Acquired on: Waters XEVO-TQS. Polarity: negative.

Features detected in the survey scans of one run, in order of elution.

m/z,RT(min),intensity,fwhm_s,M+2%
203.610,5.00,2.7e6,75,-
137.139,5.00,2.3e6,41,-
206.171,5.00,2.2e6,53,-
310.672,5.00,1.8e6,16,-
204.122,5.03,3.3e6,47,-
219.234,5.03,3.0e6,20,-
205.595,5.03,2.9e6,59,-
123.755,5.03,2.0e6,18,-
498.013,5.06,1.5e7,10,-
498.269,5.06,1.5e7,10,-
498.333,5.06,1.3e7,8,-
497.949,5.06,1.2e7,10,-
498.461,5.06,1.2e7,14,-
498.205,5.06,1.2e7,10,-
498.077,5.06,1.1e7,12,-
497.757,5.06,1.1e7,16,-
498.781,5.06,1.1e7,8,-
498.141,5.06,1.1e7,10,-
498.525,5.06,1.1e7,10,-
497.821,5.06,1.1e7,6,-
498.589,5.06,9.9e6,20,-
498.653,5.06,7.6e6,10,-
498.909,5.06,6.3e6,10,-
203.994,5.06,2.9e6,73,-
294.472,5.06,2.8e6,27,-
313.105,5.06,2.7e6,33,-
496.477,5.06,2.6e6,20,-
312.657,5.06,2.3e6,53,-
119.977,5.06,2.2e6,16,-
495.900,5.06,2.2e6,22,-
283.331,5.06,1.7e6,18,-
312.977,5.10,3.6e6,33,-
340.958,5.10,3.2e6,14,-
123.691,5.10,2.9e6,51,-
233.002,5.10,2.6e6,35,-
123.819,5.10,2.4e6,24,-
499.486,5.13,3.1e6,10,-
313.361,5.13,3.0e6,22,-
341.086,5.13,2.8e6,12,-
124.075,5.13,2.3e6,45,-
212.575,5.13,2.3e6,22,-
294.857,5.13,2.1e6,20,-
123.883,5.13,1.9e6,20,-
61.443,5.17,5.2e6,10,-
205.467,5.17,3.7e6,65,-
203.482,5.17,2.4e6,41,-
206.299,5.17,2.3e6,41,-
335.067,5.17,1.3e6,12,-
313.297,5.20,3.4e6,22,-
205.723,5.20,3.2e6,77,-
313.169,5.20,3.1e6,49,-
377.326,5.20,3.1e6,22,-
205.851,5.20,3.0e6,80,-
205.979,5.20,2.9e6,75,-
203.546,5.20,2.5e6,14,-
223.845,5.20,2.3e6,27,-
215.008,5.20,2.2e6,31,-
495.964,5.23,4.0e6,12,-
325.527,5.23,3.3e6,45,-
154.622,5.23,3.0e6,8,-
313.938,5.23,2.8e6,45,-
496.156,5.23,2.6e6,20,-
154.878,5.23,2.4e6,31,-
283.395,5.23,2.3e6,39,-
312.913,5.23,2.3e6,20,-
276.928,5.23,2.2e6,20,-
277.056,5.23,1.9e6,16,-
178.700,5.23,1.5e6,12,-
377.518,5.27,4.3e6,14,-
496.028,5.27,2.8e6,16,-
146.489,5.27,2.7e6,20,-
377.198,5.27,2.7e6,24,-
376.749,5.27,2.6e6,22,-
215.905,5.27,2.4e6,22,-
277.248,5.27,1.8e6,12,-
205.339,5.27,1.6e6,27,-
377.070,5.30,4.3e6,16,-
376.942,5.30,3.9e6,20,-
334.939,5.30,3.5e6,24,-
376.813,5.30,3.4e6,24,-
282.755,5.30,3.3e6,18,-
376.877,5.30,2.7e6,29,-
137.780,5.30,2.6e6,16,-
138.228,5.30,2.5e6,8,-
223.781,5.30,2.4e6,55,-
377.390,5.30,2.1e6,20,-
311.632,5.30,2.0e6,16,-
288.774,5.34,3.7e6,14,-
289.094,5.34,3.6e6,16,-
313.489,5.34,3.1e6,77,-
289.030,5.34,3.1e6,18,-
203.802,5.34,2.8e6,43,-
277.184,5.34,2.6e6,20,-
276.800,5.34,2.2e6,12,-
313.041,5.34,2.0e6,16,-
215.584,5.34,1.6e6,20,-
282.819,5.37,2.5e6,29,-
377.134,5.40,3.2e6,29,-
376.685,5.40,3.0e6,14,-
297.418,5.40,2.8e6,35,-
